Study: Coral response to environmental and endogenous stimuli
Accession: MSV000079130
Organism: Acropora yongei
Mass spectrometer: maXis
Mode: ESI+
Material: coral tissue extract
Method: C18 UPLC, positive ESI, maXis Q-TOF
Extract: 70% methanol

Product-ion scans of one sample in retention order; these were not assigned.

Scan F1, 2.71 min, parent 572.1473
strong (>30%): 152.0571
medium (5-30%): 153.0531 120.0436 480.9969 395.9756 541.7519 481.8396 207.0758 324.0634 460.1808 129.1002 327.9946 358.1359 432.8661 98.9754 395.4808 137.0705 224.1044 227.0936 119.0079 398.8122 457.1929

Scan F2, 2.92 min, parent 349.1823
strong (>30%): 349.1827
medium (5-30%): 162.1046 164.0870 132.0748 176.1236 279.0605 228.1205 250.1276 255.1444 329.2321 135.1065 156.0904 156.1227 296.0984 167.0946 311.1823 172.8847 207.9723 235.0160 121.0815 157.1389 240.1324

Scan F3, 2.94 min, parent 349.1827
strong (>30%): 349.1835
medium (5-30%): 120.0806 276.0797 238.9250 109.0996 295.1266 118.0848 159.0531 136.0612 132.0771 336.0302 231.1059 253.1266 279.0904 154.1076 185.0337 248.1392 147.0191 115.0851 148.0779 288.8592 288.1996

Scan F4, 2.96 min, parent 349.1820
strong (>30%): 349.1831
medium (5-30%): 200.0477 213.0425 235.1167 271.9192 129.1012 195.8868 137.0612 128.0824 135.0764 184.1117 327.3858 150.0899 152.0639 247.7819 130.0630 175.0371 305.8690 170.9381 174.9370 260.8791 126.0522

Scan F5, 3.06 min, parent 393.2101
strong (>30%): 393.2111
medium (5-30%): 255.0743 177.0253 229.1465 186.0855 261.0976 162.0919 247.8978 309.9161 121.0859 140.0832 139.0980 149.0237 195.0715 315.2042 248.9046 129.1047 380.2662 359.2402 169.0957 260.1338 225.0856

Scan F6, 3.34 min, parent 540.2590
strong (>30%): 498.4859 507.4971 442.4804 480.4771 395.4766
medium (5-30%): 442.9858 452.4900 505.9594 489.4924 425.4738 185.1689 201.1242 380.1923 415.7274 173.1254 412.9525 194.9435 481.2192 451.4871 129.1001 312.1341 508.0117

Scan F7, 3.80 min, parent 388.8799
strong (>30%): 120.0802 175.0836
medium (5-30%): 117.0770 159.0924 307.1615 115.0848 140.1492 329.1706 351.6910 116.0886 188.9934 170.0529 237.0798 351.2135 209.0980 176.0880 375.1454 284.9859 337.2022 261.1330 215.0982 175.9915

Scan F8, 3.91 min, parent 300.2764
strong (>30%): 140.1431
medium (5-30%): 263.7330 209.1535 264.2231 186.1507 139.0042 229.0682 174.1273 180.9551 280.1586 141.1500 215.0574 171.1229 171.0630 213.0832 267.9305 130.9975 189.9084 123.1223 166.9377 194.9048 280.0820

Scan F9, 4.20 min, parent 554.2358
strong (>30%): 277.1764 351.2145 249.1859
medium (5-30%): 278.1826 231.1652 396.9225 364.2010 369.2228 346.2092 351.1462 353.0283 129.1069 359.1270 186.9524 384.8671 331.2318 275.1248 232.1793 291.0958 177.1100 309.1247 472.4584

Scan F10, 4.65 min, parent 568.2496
strong (>30%): 277.1797 351.2147
medium (5-30%): 249.1836 278.1811 352.2169 383.2411 231.1723 364.2137 203.1781 147.1133 213.1588 250.1846 279.1847 384.2469 124.0493 205.2063 161.1432 240.3022 163.0816 177.0969 241.1637 257.0776

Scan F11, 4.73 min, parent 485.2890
strong (>30%): 412.2794 413.2675 476.3338
medium (5-30%): 348.8493 265.1588 255.1183 371.1781 194.8631 332.0547 232.0326 295.0753 196.0679 322.0925 387.9030 413.6569 243.0928 298.2425 369.3821 395.8886 425.8929 279.1403 397.1409

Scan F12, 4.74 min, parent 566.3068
strong (>30%): 184.0748 277.1769
medium (5-30%): 278.1882 351.2196 359.9158 198.0822 203.1815 226.0661 239.0881 390.9426 346.1633 394.8281 197.1143 366.3895 121.0991 138.0579 432.1916 563.3049 289.8782 339.1896 430.2534 338.1348
